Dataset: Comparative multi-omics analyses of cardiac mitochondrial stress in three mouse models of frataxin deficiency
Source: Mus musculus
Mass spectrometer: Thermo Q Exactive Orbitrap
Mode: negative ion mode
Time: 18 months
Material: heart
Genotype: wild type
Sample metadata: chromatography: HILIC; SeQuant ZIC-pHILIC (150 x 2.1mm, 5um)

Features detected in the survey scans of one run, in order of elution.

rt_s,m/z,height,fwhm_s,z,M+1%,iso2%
1138,239.042,3.6e4,13,-,-,-
1138,131.018,3.6e4,17,-,-,-
1139,118.999,3.0e5,23,-,-,-
1139,116.983,2.5e5,22,-,-,-
1139,115.999,1.6e5,32,-,-,-
1139,130.999,9.9e4,22,-,-,-
1139,188.020,8.0e4,23,-,-,-
1139,134.010,5.2e4,9,-,-,-
1139,146.994,3.7e4,8,-,-,-
1142,148.025,2.1e5,33,-,-,-
1142,158.009,1.2e5,23,-,-,-
1142,99.021,4.3e4,10,-,-,-
1142,245.042,3.9e4,10,-,-,-
1143,169.025,3.0e5,25,-,-,-
1143,156.030,2.6e5,34,-,-,-
1143,103.015,2.4e5,19,-,-,-
1143,160.025,1.9e5,18,-,-,-
1143,128.010,1.8e5,16,-,-,-
1143,155.010,1.6e5,19,-,-,-
1143,143.010,1.6e5,32,-,-,-
1143,187.036,1.5e5,18,-,-,-
1143,139.999,1.1e5,25,-,-,-
1143,98.001,1.0e5,8,-,-,-
1143,86.000,9.0e4,14,-,-,-
1143,131.010,9.0e4,16,-,-,-
1143,133.026,8.9e4,15,-,-,-
1143,217.047,8.8e4,15,-,-,-
1143,185.020,8.3e4,11,-,-,-
1143,170.021,7.9e4,18,-,-,-
1143,173.020,7.8e4,15,-,-,-
1144,112.999,3.8e5,19,-,-,-
1144,142.014,2.5e5,19,-,-,-
1144,100.999,1.9e5,18,-,-,-
1144,124.999,1.7e5,19,-,-,-
1144,226.047,1.2e5,10,-,-,-
1144,154.015,1.2e5,19,-,-,-
1144,71.014,1.2e5,19,-,-,-
1144,199.036,1.1e5,14,-,-,-
1144,201.052,9.6e4,18,-,-,-
1144,242.042,8.5e4,13,-,-,-
1144,223.047,7.9e4,10,-,-,-
1144,142.034,7.7e4,10,-,-,-
1144,139.026,7.5e4,10,-,-,-
1144,182.021,6.0e4,5,-,-,-
1144,126.965,5.7e4,19,-,-,-
1146,145.025,2.1e5,18,-,-,-
1146,122.000,1.8e5,11,-,-,-
1146,112.028,1.2e5,10,-,-,-
1146,144.041,1.1e5,9,-,-,-
1146,172.958,1.1e5,10,-,-,-
1146,110.000,7.5e4,14,-,-,-
1146,213.052,6.6e4,6,-,-,-
1146,144.067,6.6e4,6,-,-,-
1146,216.062,6.0e4,6,-,-,-
1146,111.039,5.9e4,6,-,-,-
1147,136.015,3.8e5,11,-,-,-
1147,142.026,3.8e5,18,-,-,-
1147,129.019,3.2e5,11,-,-,-
1147,121.004,2.8e5,11,-,-,-
1147,112.015,2.5e5,18,-,-,-
1147,106.017,2.4e5,11,-,-,-
1147,96.020,2.2e5,11,-,-,-
1147,158.057,1.8e5,10,-,-,-
1147,80.002,1.7e5,18,-,-,-
1147,114.936,1.7e5,9,-,-,-
1147,104.035,1.6e5,11,-,-,-
1147,144.020,1.5e5,9,-,-,-
1147,146.046,1.4e5,19,-,-,-
1147,174.041,1.2e5,19,-,-,-
1147,121.016,1.0e5,10,-,-,-
1147,152.010,9.6e4,9,-,-,-
1147,220.073,9.1e4,6,-,-,-
1147,249.063,8.5e4,6,-,-,-
1147,172.073,8.0e4,6,-,-,-
1147,79.018,7.3e4,6,-,-,-
1148,87.020,3.7e5,11,-,-,-
1148,131.046,3.6e5,11,-,-,-
1148,130.051,3.3e5,11,-,-,-
1148,117.031,3.3e5,11,-,-,-
1148,151.015,3.2e5,11,-,-,-
1148,166.026,3.1e5,11,-,-,-
1148,165.030,2.9e5,11,-,-,-
1148,128.047,2.8e5,10,-,-,-
1148,192.042,2.8e5,10,-,-,-
1148,183.041,2.7e5,18,-,-,-
1148,157.025,2.6e5,19,-,-,-
1148,90.010,2.6e5,11,-,-,-
1148,195.052,2.6e5,10,-,-,-
1148,123.031,2.6e5,11,-,-,-
1148,138.020,2.5e5,10,-,-,-
1148,198.052,2.5e5,10,-,-,-
1148,181.062,2.3e5,9,-,-,-
1148,210.052,2.3e5,10,-,-,-
1148,185.057,2.2e5,11,-,-,-
1148,118.005,2.0e5,10,-,-,-
1148,233.068,1.9e5,9,-,-,-
1148,184.036,1.8e5,11,-,-,-
1148,178.026,1.8e5,10,-,-,-
1148,79.030,1.7e5,10,-,-,-
1148,186.052,1.7e5,10,-,-,-
